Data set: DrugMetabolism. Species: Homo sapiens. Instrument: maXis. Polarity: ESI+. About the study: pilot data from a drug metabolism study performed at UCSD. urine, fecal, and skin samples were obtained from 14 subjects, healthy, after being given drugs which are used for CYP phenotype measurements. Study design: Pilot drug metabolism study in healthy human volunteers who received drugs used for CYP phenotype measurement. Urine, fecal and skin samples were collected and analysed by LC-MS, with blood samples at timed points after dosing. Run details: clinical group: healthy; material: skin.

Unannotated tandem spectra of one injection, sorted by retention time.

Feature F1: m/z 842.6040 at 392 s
| m/z | rel. int. |
|---|---|
| 99.0755 | 28 |
| 117.0869 | 18 |
| 175.1263 | 31 |
| 186.1213 | 25 |
| 215.1412 | 23 |
| 233.1712 | 26 |
| 244.1647 | 22 |
| 302.2114 | 20 |
| 331.2070 | 21 |
| 389.2481 | 17 |
| 447.2915 | 35 |
| 505.3288 | 27 |
| 525.3650 | 20 |
| 563.3804 | 44 |
| 621.4232 | 51 |
| 679.4494 | 27 |
| 737.4978 | 38 |
| 795.5506 | 24 |
| 839.6375 | 28 |
| 839.7031 | 20 |
| 840.6689 | 28 |
| 842.6111 | 100 |

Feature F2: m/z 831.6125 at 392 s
| m/z | rel. int. |
|---|---|
| 99.0746 | 36 |
| 101.0898 | 35 |
| 117.0862 | 51 |
| 157.1000 | 35 |
| 157.1187 | 50 |
| 175.1302 | 66 |
| 186.1207 | 100 |
| 215.1427 | 80 |
| 233.1728 | 44 |
| 244.1641 | 96 |
| 273.1852 | 91 |
| 302.2070 | 73 |
| 331.2238 | 44 |
| 389.2526 | 46 |
| 447.2929 | 58 |
| 505.3354 | 61 |
| 563.3763 | 65 |
| 621.4169 | 54 |
| 679.4601 | 61 |
| 737.5029 | 46 |
| 829.5574 | 63 |
| 830.0624 | 32 |

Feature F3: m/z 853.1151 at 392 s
| m/z | rel. int. |
|---|---|
| 87.0374 | 27 |
| 101.0899 | 22 |
| 108.0814 | 48 |
| 115.0707 | 43 |
| 117.0848 | 35 |
| 137.1033 | 33 |
| 157.1146 | 50 |
| 159.1294 | 23 |
| 166.1221 | 29 |
| 175.1296 | 89 |
| 204.1523 | 64 |
| 233.1706 | 100 |
| 262.1938 | 45 |
| 291.2116 | 83 |
| 320.7350 | 25 |
| 349.2590 | 24 |
| 367.2675 | 23 |
| 407.2946 | 22 |
| 425.3075 | 29 |
| 850.5679 | 23 |
| 851.0732 | 36 |
| 851.5993 | 25 |

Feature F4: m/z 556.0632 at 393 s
| m/z | rel. int. |
|---|---|
| 81.0236 | 21 |
| 99.0744 | 47 |
| 108.0807 | 100 |
| 115.0730 | 22 |
| 117.0866 | 71 |
| 137.1037 | 82 |
| 157.1185 | 26 |
| 166.1240 | 47 |
| 175.1296 | 46 |
| 186.1212 | 48 |
| 195.1459 | 39 |
| 195.8033 | 30 |
| 206.1385 | 16 |
| 215.1452 | 38 |
| 233.1726 | 38 |
| 244.1671 | 16 |
| 291.2149 | 23 |
| 389.2510 | 29 |
| 397.3467 | 18 |
| 447.2951 | 21 |
| 536.4940 | 20 |
| 554.5188 | 25 |

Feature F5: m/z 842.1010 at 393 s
| m/z | rel. int. |
|---|---|
| 101.0900 | 16 |
| 117.0865 | 30 |
| 157.0990 | 15 |
| 157.1190 | 24 |
| 175.1306 | 56 |
| 186.1228 | 22 |
| 215.1464 | 27 |
| 233.1745 | 34 |
| 244.1627 | 25 |
| 291.2157 | 14 |
| 331.2183 | 13 |
| 367.2707 | 13 |
| 371.2370 | 17 |
| 389.2533 | 26 |
| 505.3334 | 13 |
| 526.3606 | 15 |
| 563.3743 | 32 |
| 621.4141 | 21 |
| 679.4672 | 34 |
| 737.5048 | 33 |
| 839.6539 | 36 |
| 842.1022 | 100 |

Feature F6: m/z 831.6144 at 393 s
| m/z | rel. int. |
|---|---|
| 101.0905 | 34 |
| 117.0863 | 63 |
| 157.0990 | 32 |
| 157.1184 | 30 |
| 175.1298 | 63 |
| 186.1210 | 100 |
| 215.1437 | 88 |
| 233.1732 | 50 |
| 244.1645 | 86 |
| 273.1846 | 79 |
| 302.2075 | 59 |
| 331.2260 | 35 |
| 389.2518 | 49 |
| 447.2941 | 63 |
| 505.3354 | 58 |
| 563.3762 | 59 |
| 621.4186 | 63 |
| 679.4585 | 53 |
| 737.5023 | 54 |
| 795.5444 | 45 |
| 829.5547 | 45 |
| 830.0594 | 43 |

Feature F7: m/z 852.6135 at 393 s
| m/z | rel. int. |
|---|---|
| 87.0380 | 16 |
| 99.0755 | 25 |
| 115.0684 | 22 |
| 117.0864 | 29 |
| 137.1023 | 21 |
| 157.1213 | 31 |
| 159.1329 | 17 |
| 166.1261 | 22 |
| 175.1296 | 84 |
| 195.1434 | 16 |
| 204.1513 | 52 |
| 233.1752 | 100 |
| 262.1979 | 29 |
| 283.2646 | 29 |
| 291.2180 | 48 |
| 320.2326 | 29 |
| 349.2547 | 32 |
| 378.2777 | 25 |
| 407.2985 | 23 |
| 425.3139 | 24 |
| 850.5540 | 17 |
| 851.0624 | 44 |

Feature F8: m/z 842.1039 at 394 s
| m/z | rel. int. |
|---|---|
| 99.0748 | 12 |
| 117.0853 | 14 |
| 175.1300 | 20 |
| 186.1241 | 14 |
| 215.1447 | 14 |
| 233.1743 | 14 |
| 273.1845 | 18 |
| 302.2061 | 12 |
| 331.2120 | 14 |
| 331.7281 | 11 |
| 337.1097 | 9 |
| 389.2479 | 9 |
| 447.2973 | 12 |
| 505.3391 | 9 |
| 563.3784 | 14 |
| 621.4085 | 11 |
| 679.4653 | 12 |
| 737.5062 | 11 |
| 795.5390 | 12 |
| 834.5930 | 9 |
| 839.6486 | 25 |
| 842.1050 | 100 |

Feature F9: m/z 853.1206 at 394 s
| m/z | rel. int. |
|---|---|
| 87.0386 | 25 |
| 101.0925 | 16 |
| 108.0822 | 22 |
| 115.0703 | 43 |
| 117.0873 | 42 |
| 137.1024 | 44 |
| 157.1168 | 32 |
| 159.1354 | 13 |
| 166.1281 | 23 |
| 173.1136 | 12 |
| 175.1287 | 72 |
| 176.1345 | 15 |
| 204.1572 | 16 |
| 215.1569 | 16 |
| 233.1739 | 100 |
| 262.1945 | 40 |
| 283.2653 | 23 |
| 291.2156 | 26 |
| 349.2561 | 21 |
| 850.5634 | 26 |
| 851.0672 | 13 |
| 851.5439 | 19 |

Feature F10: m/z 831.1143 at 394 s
| m/z | rel. int. |
|---|---|
| 101.0895 | 41 |
| 115.0697 | 38 |
| 117.0856 | 82 |
| 157.0995 | 60 |
| 157.1177 | 41 |
| 175.1301 | 60 |
| 186.1215 | 100 |
| 215.1433 | 94 |
| 233.1745 | 44 |
| 244.1646 | 81 |
| 273.1858 | 94 |
| 302.2080 | 63 |
| 331.2290 | 62 |
| 389.2523 | 50 |
| 447.2931 | 75 |
| 505.3364 | 91 |
| 563.3729 | 51 |
| 621.4174 | 59 |
| 679.4611 | 66 |
| 737.5042 | 44 |
| 795.5460 | 37 |
| 829.5576 | 53 |

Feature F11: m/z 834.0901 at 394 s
| m/z | rel. int. |
|---|---|
| 99.0749 | 48 |
| 101.0899 | 39 |
| 117.0858 | 61 |
| 157.0999 | 36 |
| 157.1183 | 31 |
| 175.1308 | 59 |
| 186.1214 | 97 |
| 206.1380 | 26 |
| 215.1431 | 92 |
| 233.1731 | 48 |
| 244.1643 | 91 |
| 273.1859 | 100 |
| 302.2070 | 71 |
| 331.2259 | 51 |
| 360.2485 | 33 |
| 389.2571 | 38 |
| 447.2965 | 48 |
| 505.3318 | 41 |
| 563.3766 | 44 |
| 621.4183 | 40 |
| 679.4585 | 40 |
| 737.5026 | 33 |

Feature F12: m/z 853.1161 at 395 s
| m/z | rel. int. |
|---|---|
| 87.0380 | 19 |
| 101.0892 | 15 |
| 108.0803 | 25 |
| 115.0687 | 19 |
| 117.0875 | 44 |
| 137.1030 | 52 |
| 157.1195 | 32 |
| 159.1365 | 30 |
| 166.1256 | 23 |
| 175.1309 | 100 |
| 204.1497 | 16 |
| 233.1735 | 68 |
| 262.1945 | 54 |
| 291.2157 | 52 |
| 291.7222 | 14 |
| 320.2375 | 27 |
| 349.2580 | 22 |
| 350.2657 | 14 |
| 367.2680 | 16 |
| 425.3120 | 21 |
| 851.0654 | 16 |
| 851.5539 | 21 |

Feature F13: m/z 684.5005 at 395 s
| m/z | rel. int. |
|---|---|
| 83.0773 | 10 |
| 97.0646 | 12 |
| 99.0738 | 20 |
| 108.0817 | 38 |
| 115.0680 | 17 |
| 117.0849 | 82 |
| 137.1023 | 53 |
| 166.1243 | 32 |
| 175.1288 | 100 |
| 176.1338 | 11 |
| 195.1434 | 10 |
| 215.1601 | 17 |
| 233.1741 | 48 |
| 291.2172 | 19 |
| 337.1030 | 20 |
| 338.1087 | 14 |
| 365.1321 | 26 |
| 366.1367 | 26 |
| 367.1435 | 17 |
| 425.3061 | 12 |
| 483.3512 | 15 |
| 541.3958 | 14 |

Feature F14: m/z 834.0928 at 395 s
| m/z | rel. int. |
|---|---|
| 99.0740 | 31 |
| 117.0865 | 68 |
| 157.1007 | 36 |
| 157.1175 | 27 |
| 175.1318 | 61 |
| 186.1216 | 79 |
| 215.1432 | 90 |
| 233.1733 | 32 |
| 244.1651 | 100 |
| 273.1856 | 93 |
| 302.2069 | 74 |
| 302.7094 | 25 |
| 331.2250 | 40 |
| 360.2510 | 29 |
| 389.2536 | 37 |
| 447.2930 | 45 |
| 505.3392 | 32 |
| 563.3768 | 40 |
| 621.4186 | 48 |
| 679.4597 | 41 |
| 737.5045 | 35 |
| 795.5465 | 24 |

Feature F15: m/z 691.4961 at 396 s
| m/z | rel. int. |
|---|---|
| 87.0376 | 20 |
| 101.0892 | 25 |
| 108.0818 | 36 |
| 117.0834 | 47 |
| 137.1019 | 100 |
| 157.1152 | 37 |
| 166.1253 | 46 |
| 175.1326 | 33 |
| 186.1229 | 26 |
| 195.1520 | 24 |
| 233.1720 | 58 |
| 234.1772 | 17 |
| 235.1587 | 18 |
| 244.1622 | 39 |
| 273.1829 | 34 |
| 389.2458 | 24 |
| 447.2841 | 32 |
| 563.3812 | 17 |
| 564.3811 | 15 |
| 621.4089 | 24 |
| 679.4581 | 20 |
| 689.4883 | 32 |

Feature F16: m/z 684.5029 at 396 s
| m/z | rel. int. |
|---|---|
| 87.0372 | 21 |
| 99.0741 | 30 |
| 101.0899 | 14 |
| 108.0800 | 70 |
| 115.0719 | 29 |
| 117.0867 | 100 |
| 137.1028 | 59 |
| 166.1238 | 20 |
| 175.1293 | 100 |
| 176.1328 | 16 |
| 195.1475 | 12 |
| 204.1518 | 17 |
| 233.1731 | 73 |
| 234.1777 | 11 |
| 291.2174 | 31 |
| 307.2552 | 15 |
| 349.2581 | 16 |
| 365.1404 | 15 |
| 366.1349 | 18 |
| 367.1457 | 12 |
| 367.2662 | 12 |
| 681.4661 | 20 |

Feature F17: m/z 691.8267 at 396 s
| m/z | rel. int. |
|---|---|
| 87.0372 | 26 |
| 99.0749 | 32 |
| 108.0803 | 55 |
| 115.0704 | 22 |
| 117.0863 | 100 |
| 137.1013 | 42 |
| 157.1192 | 45 |
| 158.1243 | 16 |
| 166.1252 | 50 |
| 173.1147 | 15 |
| 175.1312 | 40 |
| 195.1452 | 23 |
| 214.1322 | 16 |
| 215.1435 | 43 |
| 233.1740 | 40 |
| 244.1646 | 29 |
| 313.2032 | 15 |
| 398.2748 | 15 |
| 427.2860 | 15 |
| 487.3291 | 14 |
| 505.3373 | 25 |
| 563.3690 | 16 |

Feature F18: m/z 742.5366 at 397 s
| m/z | rel. int. |
|---|---|
| 87.0375 | 10 |
| 99.0765 | 26 |
| 101.0908 | 12 |
| 108.0811 | 25 |
| 115.0719 | 19 |
| 117.0868 | 100 |
| 137.1025 | 39 |
| 157.1195 | 12 |
| 166.1248 | 15 |
| 175.1317 | 70 |
| 176.1358 | 13 |
| 195.1470 | 17 |
| 233.1721 | 42 |
| 283.2620 | 11 |
| 291.2132 | 24 |
| 299.0611 | 10 |
| 349.2570 | 15 |
| 425.3073 | 12 |
| 483.3574 | 9 |
| 599.4382 | 9 |
| 623.3905 | 9 |
| 680.4506 | 10 |

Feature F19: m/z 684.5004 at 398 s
| m/z | rel. int. |
|---|---|
| 99.0750 | 24 |
| 108.0811 | 42 |
| 115.0717 | 24 |
| 117.0861 | 100 |
| 118.0922 | 17 |
| 137.1029 | 32 |
| 157.1185 | 11 |
| 159.1354 | 12 |
| 166.1244 | 24 |
| 175.1303 | 79 |
| 204.1535 | 16 |
| 233.1725 | 52 |
| 291.2158 | 14 |
| 337.1093 | 13 |
| 349.2541 | 12 |
| 366.1392 | 18 |
| 367.1430 | 17 |
| 408.2885 | 11 |
| 483.3531 | 9 |
| 541.4014 | 19 |
| 681.4697 | 10 |
| 682.5302 | 14 |

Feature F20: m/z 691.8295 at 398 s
| m/z | rel. int. |
|---|---|
| 99.0759 | 24 |
| 108.0808 | 83 |
| 115.0692 | 22 |
| 117.0855 | 100 |
| 137.1022 | 62 |
| 157.1183 | 27 |
| 166.1239 | 69 |
| 175.1303 | 57 |
| 186.1183 | 27 |
| 195.8014 | 28 |
| 206.1398 | 20 |
| 215.1453 | 49 |
| 233.1736 | 22 |
| 291.2122 | 22 |
| 337.2358 | 26 |
| 389.2375 | 27 |
| 447.2906 | 40 |
| 465.3401 | 27 |
| 505.3495 | 23 |
| 563.3711 | 43 |
| 679.4605 | 27 |
| 689.4479 | 18 |

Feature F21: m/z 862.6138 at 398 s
| m/z | rel. int. |
|---|---|
| 101.0915 | 31 |
| 117.0849 | 43 |
| 175.1303 | 100 |
| 185.1150 | 45 |
| 186.1229 | 97 |
| 215.1427 | 36 |
| 233.1744 | 75 |
| 235.1597 | 31 |
| 244.1676 | 74 |
| 273.1841 | 53 |
| 291.2160 | 31 |
| 302.2102 | 42 |
| 331.2262 | 65 |
| 360.2435 | 34 |
| 387.2413 | 38 |
| 447.2929 | 58 |
| 505.3365 | 47 |
| 563.3730 | 43 |
| 679.4540 | 63 |
| 737.5011 | 42 |
| 858.5793 | 32 |
| 859.0850 | 51 |

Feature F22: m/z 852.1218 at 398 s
| m/z | rel. int. |
|---|---|
| 87.0389 | 10 |
| 99.0748 | 37 |
| 101.0888 | 15 |
| 108.0811 | 14 |
| 115.0686 | 27 |
| 117.0858 | 70 |
| 137.1024 | 35 |
| 157.1184 | 31 |
| 166.1237 | 22 |
| 175.1293 | 100 |
| 195.1466 | 24 |
| 204.1496 | 56 |
| 233.1726 | 61 |
| 262.1941 | 24 |
| 291.2158 | 59 |
| 291.7216 | 17 |
| 292.2150 | 11 |
| 320.2379 | 20 |
| 349.2570 | 19 |
| 367.2712 | 10 |
| 407.2959 | 24 |
| 425.3113 | 13 |

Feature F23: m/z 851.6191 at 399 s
| m/z | rel. int. |
|---|---|
| 87.0376 | 11 |
| 99.0763 | 24 |
| 101.0891 | 21 |
| 108.0798 | 25 |
| 115.0710 | 29 |
| 117.0859 | 55 |
| 137.1031 | 21 |
| 157.1202 | 23 |
| 166.1247 | 35 |
| 173.1122 | 12 |
| 175.1313 | 81 |
| 195.1474 | 22 |
| 204.1504 | 16 |
| 215.1608 | 11 |
| 233.1729 | 100 |
| 262.1938 | 37 |
| 291.2176 | 40 |
| 320.2365 | 17 |
| 349.2582 | 13 |
| 425.3130 | 15 |
| 483.3518 | 12 |
| 599.4376 | 16 |

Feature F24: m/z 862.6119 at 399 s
| m/z | rel. int. |
|---|---|
| 99.0756 | 47 |
| 101.0903 | 77 |
| 115.0696 | 57 |
| 117.0868 | 96 |
| 175.1303 | 100 |
| 185.1163 | 58 |
| 186.1214 | 100 |
| 215.1422 | 46 |
| 233.1736 | 47 |
| 244.1651 | 92 |
| 272.1771 | 47 |
| 273.1869 | 74 |
| 302.2072 | 53 |
| 389.2636 | 52 |
| 445.2711 | 48 |
| 447.2925 | 52 |
| 505.3360 | 46 |
| 563.3768 | 48 |
| 621.4173 | 53 |
| 737.4993 | 45 |
| 858.5790 | 47 |
| 859.0740 | 79 |

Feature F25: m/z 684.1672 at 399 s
| m/z | rel. int. |
|---|---|
| 87.0372 | 13 |
| 99.0761 | 14 |
| 101.0918 | 12 |
| 108.0798 | 62 |
| 115.0692 | 18 |
| 117.0859 | 100 |
| 118.0875 | 8 |
| 137.1046 | 27 |
| 157.1198 | 14 |
| 166.1246 | 18 |
| 175.1311 | 74 |
| 195.1469 | 8 |
| 204.1528 | 10 |
| 224.1663 | 7 |
| 233.1754 | 29 |
| 235.1812 | 7 |
| 291.2162 | 29 |
| 338.1070 | 7 |
| 365.1385 | 15 |
| 366.1383 | 13 |
| 367.2722 | 7 |
| 407.2984 | 8 |

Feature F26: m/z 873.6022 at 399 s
| m/z | rel. int. |
|---|---|
| 117.0876 | 4 |
| 175.1295 | 5 |
| 186.1169 | 3 |
| 235.1669 | 3 |
| 244.1606 | 3 |
| 253.1045 | 2 |
| 280.1765 | 2 |
| 331.2262 | 2 |
| 368.2692 | 2 |
| 505.3409 | 3 |
| 563.3767 | 3 |
| 621.4101 | 2 |
| 680.4623 | 2 |
| 781.8682 | 2 |
| 869.8948 | 2 |
| 870.1047 | 2 |
| 870.5865 | 3 |
| 870.6357 | 3 |
| 871.1147 | 5 |
| 871.6417 | 9 |
| 872.0002 | 2 |
| 873.6008 | 100 |

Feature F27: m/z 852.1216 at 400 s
| m/z | rel. int. |
|---|---|
| 87.0370 | 14 |
| 99.0748 | 30 |
| 101.0905 | 28 |
| 108.0805 | 26 |
| 115.0700 | 35 |
| 117.0861 | 84 |
| 137.1018 | 44 |
| 157.1187 | 32 |
| 159.1333 | 12 |
| 166.1232 | 38 |
| 175.1304 | 85 |
| 195.1482 | 23 |
| 204.1518 | 40 |
| 224.1678 | 13 |
| 231.1543 | 10 |
| 233.1730 | 100 |
| 262.1942 | 47 |
| 291.2143 | 54 |
| 320.2373 | 19 |
| 349.2572 | 22 |
| 407.3055 | 12 |
| 425.3071 | 11 |

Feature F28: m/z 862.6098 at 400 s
| m/z | rel. int. |
|---|---|
| 99.0746 | 54 |
| 115.0692 | 39 |
| 117.0870 | 89 |
| 157.1187 | 51 |
| 175.1294 | 54 |
| 186.1209 | 66 |
| 215.1430 | 100 |
| 243.1538 | 33 |
| 244.1638 | 80 |
| 264.1858 | 33 |
| 273.1853 | 62 |
| 302.2057 | 45 |
| 302.7096 | 43 |
| 389.2550 | 57 |
| 447.2933 | 67 |
| 503.3205 | 42 |
| 563.3746 | 43 |
| 737.5023 | 40 |
| 853.5809 | 33 |
| 858.5857 | 33 |
| 859.0795 | 45 |
| 859.5771 | 62 |

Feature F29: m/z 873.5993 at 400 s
| m/z | rel. int. |
|---|---|
| 101.0906 | 3 |
| 117.0821 | 2 |
| 157.1167 | 2 |
| 186.1216 | 2 |
| 197.1194 | 1 |
| 302.2096 | 1 |
| 563.3632 | 2 |
| 621.4117 | 2 |
| 679.4655 | 3 |
| 737.5150 | 2 |
| 760.2353 | 1 |
| 796.5585 | 2 |
| 854.6028 | 2 |
| 869.5503 | 1 |
| 870.1070 | 2 |
| 870.6183 | 3 |
| 871.1168 | 7 |
| 871.1843 | 2 |
| 871.6251 | 5 |
| 871.8992 | 1 |
| 871.9702 | 2 |
| 873.6019 | 100 |

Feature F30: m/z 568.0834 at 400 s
| m/z | rel. int. |
|---|---|
| 87.0380 | 15 |
| 99.0764 | 26 |
| 108.0811 | 70 |
| 115.0712 | 22 |
| 117.0848 | 80 |
| 137.1023 | 49 |
| 157.1157 | 19 |
| 166.1206 | 28 |
| 175.1288 | 59 |
| 231.1653 | 11 |
| 233.1781 | 37 |
| 234.1745 | 14 |
| 291.2131 | 13 |
| 309.2273 | 8 |
| 310.3116 | 10 |
| 415.2427 | 10 |
| 425.3091 | 19 |
| 485.3244 | 10 |
| 485.3821 | 100 |
| 486.3820 | 33 |
| 487.3844 | 11 |
| 565.5674 | 19 |

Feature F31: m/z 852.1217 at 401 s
| m/z | rel. int. |
|---|---|
| 87.0374 | 16 |
| 99.0756 | 28 |
| 101.0910 | 21 |
| 108.0810 | 38 |
| 115.0711 | 39 |
| 117.0859 | 50 |
| 137.1027 | 31 |
| 157.1183 | 28 |
| 159.1335 | 11 |
| 166.1244 | 34 |
| 175.1299 | 100 |
| 195.1455 | 17 |
| 204.1520 | 50 |
| 224.1671 | 13 |
| 233.1736 | 81 |
| 262.1950 | 62 |
| 291.2161 | 58 |
| 320.2370 | 18 |
| 349.2574 | 28 |
| 367.2675 | 12 |
| 407.3010 | 16 |
| 425.3095 | 17 |

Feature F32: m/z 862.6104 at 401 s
| m/z | rel. int. |
|---|---|
| 99.0759 | 61 |
| 101.0910 | 50 |
| 115.0706 | 56 |
| 117.0868 | 83 |
| 157.1172 | 63 |
| 175.1300 | 100 |
| 186.1220 | 100 |
| 215.1436 | 83 |
| 233.1741 | 67 |
| 244.1636 | 84 |
| 273.1853 | 96 |
| 389.2548 | 55 |
| 447.2955 | 81 |
| 505.3366 | 63 |
| 563.3754 | 62 |
| 621.4196 | 63 |
| 679.4587 | 70 |
| 737.5010 | 51 |
| 795.5436 | 54 |
| 858.5817 | 63 |
| 859.0825 | 60 |
| 859.5798 | 44 |

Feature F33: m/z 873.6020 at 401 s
| m/z | rel. int. |
|---|---|
| 87.0385 | 1 |
| 157.0999 | 1 |
| 157.1157 | 1 |
| 175.1284 | 2 |
| 186.1192 | 2 |
| 206.1357 | 1 |
| 215.1468 | 1 |
| 389.2591 | 2 |
| 447.2957 | 1 |
| 505.3386 | 2 |
| 563.3868 | 1 |
| 737.5015 | 2 |
| 738.5057 | 2 |
| 795.5447 | 2 |
| 853.5855 | 1 |
| 854.5756 | 1 |
| 863.0797 | 1 |
| 870.1282 | 1 |
| 870.6203 | 1 |
| 871.1229 | 5 |
| 871.6277 | 8 |
| 873.6022 | 100 |

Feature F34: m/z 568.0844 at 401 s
| m/z | rel. int. |
|---|---|
| 87.0369 | 17 |
| 99.0745 | 19 |
| 108.0802 | 85 |
| 115.0706 | 26 |
| 116.0793 | 9 |
| 117.0859 | 100 |
| 133.0936 | 11 |
| 135.0979 | 9 |
| 137.1039 | 31 |
| 146.1097 | 10 |
| 157.1152 | 25 |
| 166.1243 | 41 |
| 175.1297 | 55 |
| 195.1422 | 12 |
| 204.1506 | 14 |
| 233.1735 | 49 |
| 349.2632 | 13 |
| 483.3514 | 17 |
| 485.3811 | 90 |
| 486.3864 | 20 |
| 487.3914 | 17 |
| 565.5748 | 14 |

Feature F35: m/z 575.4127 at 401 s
| m/z | rel. int. |
|---|---|
| 81.0252 | 17 |
| 99.0744 | 42 |
| 108.0805 | 100 |
| 115.0687 | 33 |
| 117.0862 | 97 |
| 137.1028 | 79 |
| 157.1193 | 34 |
| 166.1243 | 52 |
| 175.1310 | 72 |
| 185.1199 | 27 |
| 186.1168 | 19 |
| 195.1466 | 40 |
| 195.8002 | 28 |
| 206.1330 | 21 |
| 215.1449 | 45 |
| 233.1755 | 31 |
| 273.1856 | 39 |
| 337.1023 | 35 |
| 447.2923 | 21 |
| 487.3152 | 17 |
| 505.3374 | 28 |
| 575.4081 | 68 |

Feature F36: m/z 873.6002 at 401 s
| m/z | rel. int. |
|---|---|
| 101.0876 | 1 |
| 117.0863 | 1 |
| 175.1273 | 1 |
| 186.1219 | 2 |
| 215.1457 | 1 |
| 233.1705 | 1 |
| 244.1623 | 1 |
| 273.1874 | 1 |
| 302.2029 | 1 |
| 389.2541 | 2 |
| 409.2796 | 1 |
| 447.2976 | 1 |
| 505.3422 | 2 |
| 563.3803 | 2 |
| 621.4254 | 1 |
| 680.4662 | 1 |
| 863.1124 | 1 |
| 870.1168 | 1 |
| 870.6140 | 2 |
| 871.1221 | 9 |
| 871.6240 | 12 |
| 873.6007 | 100 |

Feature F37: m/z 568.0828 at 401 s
| m/z | rel. int. |
|---|---|
| 79.0563 | 8 |
| 87.0392 | 20 |
| 99.0760 | 25 |
| 101.0904 | 10 |
| 108.0799 | 100 |
| 115.0697 | 22 |
| 117.0862 | 69 |
| 137.1034 | 53 |
| 146.1111 | 10 |
| 157.1165 | 8 |
| 158.1230 | 7 |
| 166.1251 | 37 |
| 175.1283 | 62 |
| 195.1473 | 14 |
| 204.1519 | 10 |
| 233.1721 | 44 |
| 291.2123 | 15 |
| 367.2715 | 10 |
| 425.3044 | 8 |
| 485.3789 | 62 |
| 486.3867 | 17 |
| 541.3952 | 7 |

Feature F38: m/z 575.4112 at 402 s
| m/z | rel. int. |
|---|---|
| 99.0751 | 39 |
| 108.0814 | 100 |
| 115.0716 | 43 |
| 117.0859 | 90 |
| 137.1026 | 28 |
| 166.1241 | 50 |
| 175.1288 | 61 |
| 186.1214 | 55 |
| 195.1492 | 74 |
| 195.8017 | 34 |
| 206.1389 | 22 |
| 215.1521 | 50 |
| 224.1690 | 28 |
| 233.1704 | 45 |
| 244.1637 | 22 |
| 259.8463 | 24 |
| 273.1898 | 34 |
| 331.2086 | 20 |
| 337.1065 | 43 |
| 505.3301 | 30 |
| 563.3695 | 39 |
| 575.4075 | 34 |

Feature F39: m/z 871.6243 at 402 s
| m/z | rel. int. |
|---|---|
| 99.0727 | 28 |
| 115.0721 | 28 |
| 117.0870 | 21 |
| 157.1029 | 18 |
| 175.1267 | 25 |
| 185.1118 | 26 |
| 215.1444 | 28 |
| 273.1931 | 17 |
| 302.7079 | 16 |
| 447.2914 | 21 |
| 505.3266 | 44 |
| 563.3827 | 37 |
| 621.4133 | 27 |
| 679.4623 | 41 |
| 680.4612 | 23 |
| 737.5068 | 38 |
| 795.5394 | 23 |
| 862.5947 | 15 |
| 863.0794 | 17 |
| 869.6664 | 15 |
| 870.1143 | 22 |
| 871.6284 | 100 |

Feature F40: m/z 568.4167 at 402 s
| m/z | rel. int. |
|---|---|
| 87.0393 | 18 |
| 99.0741 | 25 |
| 101.0907 | 19 |
| 108.0801 | 85 |
| 115.0699 | 19 |
| 117.0862 | 100 |
| 118.0892 | 8 |
| 137.1035 | 27 |
| 157.1208 | 12 |
| 166.1250 | 17 |
| 175.1293 | 74 |
| 195.1475 | 14 |
| 204.1520 | 9 |
| 233.1744 | 42 |
| 291.2127 | 12 |
| 367.2759 | 6 |
| 411.3584 | 7 |
| 425.3062 | 6 |
| 426.3149 | 6 |
| 483.3551 | 6 |
| 485.3837 | 40 |
| 486.3848 | 15 |

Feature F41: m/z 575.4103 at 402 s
| m/z | rel. int. |
|---|---|
| 81.0253 | 25 |
| 87.0383 | 28 |
| 101.0901 | 25 |
| 108.0794 | 100 |
| 115.0703 | 23 |
| 117.0858 | 90 |
| 137.1041 | 75 |
| 166.1270 | 58 |
| 175.1295 | 66 |
| 185.1121 | 24 |
| 186.1201 | 42 |
| 195.1443 | 56 |
| 195.8060 | 26 |
| 206.1379 | 26 |
| 215.1493 | 65 |
| 233.1746 | 49 |
| 273.1844 | 32 |
| 337.1080 | 22 |
| 389.2571 | 44 |
| 447.2883 | 35 |
| 505.3357 | 33 |
| 575.4100 | 22 |

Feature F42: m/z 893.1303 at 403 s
| m/z | rel. int. |
|---|---|
| 101.0882 | 42 |
| 117.0848 | 56 |
| 175.1306 | 71 |
| 186.1200 | 72 |
| 215.1433 | 100 |
| 233.1723 | 37 |
| 244.1657 | 45 |
| 273.1856 | 67 |
| 302.2076 | 76 |
| 331.2278 | 43 |
| 331.7256 | 38 |
| 360.2490 | 38 |
| 389.2605 | 30 |
| 447.3035 | 43 |
| 505.3422 | 52 |
| 563.3758 | 41 |
| 621.4163 | 46 |
| 679.4617 | 41 |
| 737.5193 | 33 |
| 795.5500 | 36 |
| 862.6123 | 51 |
| 889.6544 | 71 |

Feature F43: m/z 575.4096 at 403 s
| m/z | rel. int. |
|---|---|
| 87.0381 | 28 |
| 99.0759 | 19 |
| 108.0803 | 92 |
| 115.0702 | 32 |
| 117.0855 | 100 |
| 137.1030 | 57 |
| 157.0990 | 25 |
| 157.1174 | 22 |
| 166.1249 | 36 |
| 175.1297 | 80 |
| 186.1230 | 50 |
| 195.1477 | 31 |
| 195.8018 | 39 |
| 215.1472 | 59 |
| 224.1669 | 19 |
| 233.1734 | 43 |
| 244.1645 | 18 |
| 412.3657 | 24 |
| 447.2917 | 30 |
| 505.3344 | 24 |
| 563.3735 | 17 |
| 575.4115 | 20 |

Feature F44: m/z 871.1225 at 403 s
| m/z | rel. int. |
|---|---|
| 159.1350 | 13 |
| 175.1291 | 18 |
| 215.1447 | 19 |
| 235.1603 | 14 |
| 244.1592 | 17 |
| 273.1854 | 23 |
| 302.2149 | 14 |
| 331.2189 | 18 |
| 389.2486 | 23 |
| 447.2982 | 19 |
| 505.3349 | 24 |
| 506.3371 | 13 |
| 563.3719 | 29 |
| 621.4202 | 20 |
| 622.4297 | 13 |
| 679.4591 | 21 |
| 737.4996 | 27 |
| 795.5456 | 16 |
| 796.5388 | 14 |
| 853.5931 | 24 |
| 869.5722 | 13 |
| 871.1230 | 100 |

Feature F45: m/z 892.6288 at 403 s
| m/z | rel. int. |
|---|---|
| 117.0867 | 32 |
| 157.0996 | 38 |
| 175.1290 | 70 |
| 186.1217 | 100 |
| 215.1431 | 37 |
| 244.1631 | 92 |
| 273.1837 | 89 |
| 302.2067 | 51 |
| 302.7094 | 32 |
| 331.2263 | 44 |
| 331.7295 | 43 |
| 389.2671 | 34 |
| 447.2963 | 47 |
| 505.3351 | 45 |
| 563.3745 | 64 |
| 621.4209 | 58 |
| 679.4554 | 49 |
| 737.4991 | 66 |
| 795.5427 | 32 |
| 863.6167 | 33 |
| 889.6568 | 75 |
| 890.6612 | 45 |

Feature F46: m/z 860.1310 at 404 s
| m/z | rel. int. |
|---|---|
| 101.0914 | 32 |
| 117.0866 | 78 |
| 157.1024 | 37 |
| 157.1146 | 34 |
| 175.1282 | 59 |
| 186.1222 | 100 |
| 206.1356 | 30 |
| 215.1432 | 60 |
| 233.1729 | 39 |
| 244.1640 | 96 |
| 273.1870 | 70 |
| 302.2096 | 65 |
| 331.2274 | 39 |
| 389.2526 | 68 |
| 447.2947 | 62 |
| 505.3371 | 48 |
| 563.3762 | 53 |
| 621.4168 | 60 |
| 679.4590 | 61 |
| 737.5035 | 57 |
| 795.5441 | 36 |
| 858.5782 | 46 |

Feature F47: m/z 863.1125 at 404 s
| m/z | rel. int. |
|---|---|
| 101.0910 | 37 |
| 117.0859 | 66 |
| 157.1193 | 41 |
| 175.1297 | 56 |
| 186.1213 | 77 |
| 215.1430 | 78 |
| 233.1743 | 39 |
| 244.1646 | 70 |
| 273.1854 | 100 |
| 302.2062 | 79 |
| 302.7065 | 27 |
| 331.2266 | 57 |
| 331.7300 | 27 |
| 360.2469 | 37 |
| 389.2601 | 39 |
| 447.2922 | 55 |
| 505.3352 | 49 |
| 563.3777 | 43 |
| 621.4191 | 43 |
| 679.4592 | 50 |
| 737.5004 | 34 |
| 795.5453 | 34 |

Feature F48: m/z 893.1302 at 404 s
| m/z | rel. int. |
|---|---|
| 115.0698 | 39 |
| 117.0869 | 45 |
| 157.1180 | 43 |
| 175.1296 | 100 |
| 186.1214 | 63 |
| 215.1437 | 49 |
| 233.1728 | 42 |
| 244.1656 | 78 |
| 273.1858 | 88 |
| 302.2085 | 50 |
| 302.7129 | 43 |
| 331.2285 | 100 |
| 447.2944 | 71 |
| 505.3297 | 62 |
| 563.3770 | 76 |
| 621.4248 | 58 |
| 679.4590 | 42 |
| 680.4637 | 40 |
| 737.4982 | 56 |
| 863.1083 | 40 |
| 889.6613 | 52 |
| 890.6702 | 39 |

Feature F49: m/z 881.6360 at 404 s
| m/z | rel. int. |
|---|---|
| 87.0363 | 20 |
| 99.0765 | 21 |
| 115.0700 | 18 |
| 116.0721 | 23 |
| 117.0861 | 84 |
| 137.1013 | 29 |
| 157.1182 | 48 |
| 175.1298 | 100 |
| 227.2022 | 17 |
| 231.1668 | 17 |
| 233.1723 | 94 |
| 291.2154 | 33 |
| 291.7163 | 23 |
| 300.2176 | 17 |
| 320.2367 | 24 |
| 349.2577 | 35 |
| 358.2632 | 20 |
| 367.2713 | 27 |
| 378.2797 | 33 |
| 425.3077 | 17 |
| 879.5795 | 32 |
| 880.0812 | 27 |

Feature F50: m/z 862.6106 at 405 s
| m/z | rel. int. |
|---|---|
| 99.0744 | 35 |
| 101.0905 | 37 |
| 117.0862 | 74 |
| 157.1185 | 38 |
| 175.1301 | 82 |
| 186.1215 | 67 |
| 215.1431 | 81 |
| 233.1735 | 39 |
| 244.1651 | 100 |
| 273.1871 | 89 |
| 302.2065 | 77 |
| 302.7100 | 27 |
| 331.2267 | 46 |
| 360.2492 | 29 |
| 389.2534 | 32 |
| 447.2950 | 39 |
| 505.3353 | 30 |
| 563.3774 | 44 |
| 621.4186 | 44 |
| 679.4601 | 41 |
| 737.5005 | 33 |
| 795.5410 | 30 |

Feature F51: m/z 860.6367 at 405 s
| m/z | rel. int. |
|---|---|
| 99.0748 | 44 |
| 101.0911 | 40 |
| 115.0705 | 39 |
| 117.0857 | 78 |
| 157.1009 | 46 |
| 157.1161 | 42 |
| 175.1294 | 78 |
| 186.1212 | 65 |
| 215.1432 | 100 |
| 233.1734 | 52 |
| 244.1646 | 81 |
| 273.1849 | 84 |
| 302.2077 | 85 |
| 331.2262 | 48 |
| 389.2519 | 47 |
| 447.2925 | 70 |
| 505.3360 | 69 |
| 563.3779 | 57 |
| 621.4156 | 57 |
| 679.4611 | 78 |
| 737.5016 | 70 |
| 795.5469 | 44 |

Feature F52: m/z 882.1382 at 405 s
| m/z | rel. int. |
|---|---|
| 87.0390 | 36 |
| 99.0753 | 40 |
| 101.0903 | 43 |
| 115.0695 | 35 |
| 117.0842 | 71 |
| 137.1037 | 27 |
| 157.1206 | 40 |
| 159.1356 | 26 |
| 166.1269 | 41 |
| 175.1289 | 93 |
| 195.1491 | 40 |
| 233.1723 | 100 |
| 261.1333 | 26 |
| 262.1967 | 85 |
| 291.1468 | 19 |
| 291.2116 | 52 |
| 320.2353 | 48 |
| 349.2583 | 29 |
| 425.3026 | 23 |
| 541.3906 | 38 |
| 880.0860 | 24 |
| 880.5897 | 43 |

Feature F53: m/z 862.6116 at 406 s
| m/z | rel. int. |
|---|---|
| 99.0745 | 32 |
| 101.0905 | 30 |
| 117.0863 | 52 |
| 157.1011 | 32 |
| 157.1157 | 28 |
| 175.1305 | 70 |
| 186.1212 | 85 |
| 215.1431 | 77 |
| 233.1725 | 36 |
| 244.1646 | 82 |
| 273.1854 | 100 |
| 302.2049 | 53 |
| 302.7096 | 36 |
| 331.2271 | 34 |
| 360.2486 | 35 |
| 389.2576 | 33 |
| 447.2941 | 47 |
| 505.3348 | 44 |
| 563.3786 | 46 |
| 621.4174 | 51 |
| 679.4578 | 41 |
| 737.5020 | 37 |

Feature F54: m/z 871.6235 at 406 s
| m/z | rel. int. |
|---|---|
| 117.0858 | 17 |
| 157.1004 | 19 |
| 175.1287 | 21 |
| 186.1213 | 42 |
| 233.1737 | 25 |
| 244.1649 | 13 |
| 262.1973 | 16 |
| 273.1911 | 35 |
| 302.2064 | 33 |
| 389.2473 | 25 |
| 389.2773 | 18 |
| 447.2880 | 36 |
| 505.3367 | 30 |
| 563.3731 | 31 |
| 621.4231 | 41 |
| 679.4667 | 33 |
| 680.4435 | 17 |
| 737.4948 | 46 |
| 795.5458 | 20 |
| 853.5872 | 21 |
| 869.5682 | 14 |
| 871.6225 | 100 |

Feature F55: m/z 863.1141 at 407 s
| m/z | rel. int. |
|---|---|
| 101.0901 | 36 |
| 115.0704 | 33 |
| 117.0868 | 57 |
| 157.1168 | 38 |
| 175.1297 | 73 |
| 186.1220 | 95 |
| 215.1429 | 61 |
| 233.1730 | 46 |
| 244.1642 | 100 |
| 273.1855 | 88 |
| 302.2076 | 74 |
| 302.7078 | 31 |
| 331.2281 | 50 |
| 360.2497 | 31 |
| 389.2548 | 50 |
| 447.2935 | 50 |
| 505.3318 | 54 |
| 563.3812 | 52 |
| 621.4144 | 30 |
| 679.4578 | 64 |
| 737.4995 | 43 |
| 795.5448 | 40 |

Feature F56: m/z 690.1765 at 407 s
| m/z | rel. int. |
|---|---|
| 81.0231 | 24 |
| 99.0744 | 27 |
| 108.0812 | 75 |
| 115.0703 | 21 |
| 117.0863 | 98 |
| 137.1032 | 49 |
| 157.1133 | 21 |
| 166.1255 | 61 |
| 175.1293 | 100 |
| 186.1221 | 49 |
| 195.1474 | 34 |
| 195.8016 | 37 |
| 215.1438 | 32 |
| 233.1698 | 55 |
| 235.1568 | 24 |
| 273.1865 | 33 |
| 291.2194 | 23 |
| 302.2076 | 28 |
| 447.2938 | 36 |
| 505.3378 | 30 |
| 563.3780 | 30 |
| 679.4589 | 34 |

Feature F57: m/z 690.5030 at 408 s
| m/z | rel. int. |
|---|---|
| 81.0249 | 29 |
| 87.0373 | 46 |
| 99.0746 | 39 |
| 108.0812 | 84 |
| 115.0704 | 42 |
| 117.0858 | 85 |
| 137.1030 | 91 |
| 157.1017 | 31 |
| 166.1242 | 49 |
| 175.1298 | 100 |
| 186.1217 | 57 |
| 195.1453 | 34 |
| 195.8027 | 50 |
| 215.1446 | 35 |
| 233.1797 | 40 |
| 291.2136 | 31 |
| 302.2045 | 30 |
| 447.2991 | 38 |
| 505.3362 | 30 |
| 563.3793 | 42 |
| 621.4131 | 30 |
| 679.4597 | 38 |

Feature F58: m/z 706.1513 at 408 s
| m/z | rel. int. |
|---|---|
| 87.0378 | 11 |
| 99.0767 | 10 |
| 108.0830 | 18 |
| 115.0747 | 8 |
| 117.0865 | 22 |
| 157.1202 | 7 |
| 175.1340 | 11 |
| 176.1276 | 9 |
| 215.1454 | 7 |
| 227.1985 | 12 |
| 232.1127 | 12 |
| 233.1735 | 15 |
| 261.1338 | 6 |
| 283.2604 | 17 |
| 291.2162 | 7 |
| 291.7168 | 8 |
| 319.1736 | 8 |
| 357.7074 | 6 |
| 365.1353 | 100 |
| 366.1399 | 14 |
| 679.4773 | 10 |
| 706.1479 | 77 |

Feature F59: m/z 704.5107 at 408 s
| m/z | rel. int. |
|---|---|
| 87.0398 | 9 |
| 101.0908 | 21 |
| 115.0710 | 14 |
| 117.0850 | 21 |
| 155.0775 | 10 |
| 157.1174 | 11 |
| 159.1300 | 9 |
| 175.1271 | 26 |
| 232.1097 | 9 |
| 233.1717 | 35 |
| 251.8086 | 11 |
| 261.1313 | 8 |
| 283.2629 | 37 |
| 284.2660 | 15 |
| 291.2249 | 14 |
| 342.2168 | 9 |
| 365.1361 | 100 |
| 409.2627 | 10 |
| 415.2387 | 11 |
| 525.8445 | 8 |
| 701.4944 | 8 |
| 701.5497 | 9 |

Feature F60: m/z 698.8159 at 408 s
| m/z | rel. int. |
|---|---|
| 81.0240 | 34 |
| 99.0755 | 33 |
| 117.0887 | 39 |
| 157.1161 | 45 |
| 215.1433 | 76 |
| 233.1748 | 52 |
| 247.8283 | 100 |
| 267.1779 | 62 |
| 273.1877 | 64 |
| 302.2041 | 35 |
| 305.8684 | 35 |
| 380.2486 | 39 |
| 389.2509 | 75 |
| 409.2646 | 56 |
| 438.2849 | 64 |
| 447.2888 | 67 |
| 467.3072 | 70 |
| 496.3298 | 42 |
| 525.3501 | 42 |
| 525.8555 | 56 |
| 617.4637 | 95 |
| 679.4579 | 42 |

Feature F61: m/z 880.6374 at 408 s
| m/z | rel. int. |
|---|---|
| 87.0379 | 20 |
| 99.0751 | 37 |
| 108.0799 | 55 |
| 115.0718 | 29 |
| 117.0861 | 68 |
| 137.1038 | 30 |
| 157.1194 | 34 |
| 159.1284 | 14 |
| 175.1299 | 55 |
| 200.1138 | 15 |
| 204.1511 | 25 |
| 224.1671 | 14 |
| 232.1114 | 14 |
| 233.1734 | 100 |
| 262.1982 | 23 |
| 291.2179 | 54 |
| 349.2516 | 17 |
| 378.2806 | 14 |
| 407.2983 | 18 |
| 541.3979 | 20 |
| 640.5073 | 13 |
| 878.4897 | 14 |

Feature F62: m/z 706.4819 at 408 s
| m/z | rel. int. |
|---|---|
| 87.0379 | 8 |
| 99.0751 | 6 |
| 108.0808 | 28 |
| 115.0710 | 7 |
| 117.0851 | 33 |
| 137.1017 | 8 |
| 157.1172 | 12 |
| 166.1246 | 16 |
| 175.1254 | 29 |
| 176.1364 | 7 |
| 195.1450 | 8 |
| 227.1997 | 8 |
| 233.1723 | 25 |
| 283.2671 | 13 |
| 365.1345 | 100 |
| 366.1396 | 12 |
| 389.2519 | 8 |
| 447.2988 | 7 |
| 541.3925 | 8 |
| 621.4266 | 8 |
| 704.5013 | 8 |
| 706.4855 | 93 |

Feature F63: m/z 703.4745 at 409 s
| m/z | rel. int. |
|---|---|
| 99.0736 | 21 |
| 108.0809 | 53 |
| 117.0845 | 32 |
| 155.0724 | 17 |
| 157.1195 | 13 |
| 166.1238 | 19 |
| 175.1308 | 54 |
| 204.1500 | 14 |
| 233.1731 | 45 |
| 234.1830 | 13 |
| 262.1971 | 12 |
| 283.2568 | 23 |
| 291.2068 | 13 |
| 365.1370 | 100 |
| 366.1385 | 18 |
| 407.3080 | 12 |
| 409.2623 | 17 |
| 438.2787 | 12 |
| 505.3266 | 15 |
| 554.3688 | 21 |
| 599.4289 | 14 |
| 701.4946 | 37 |
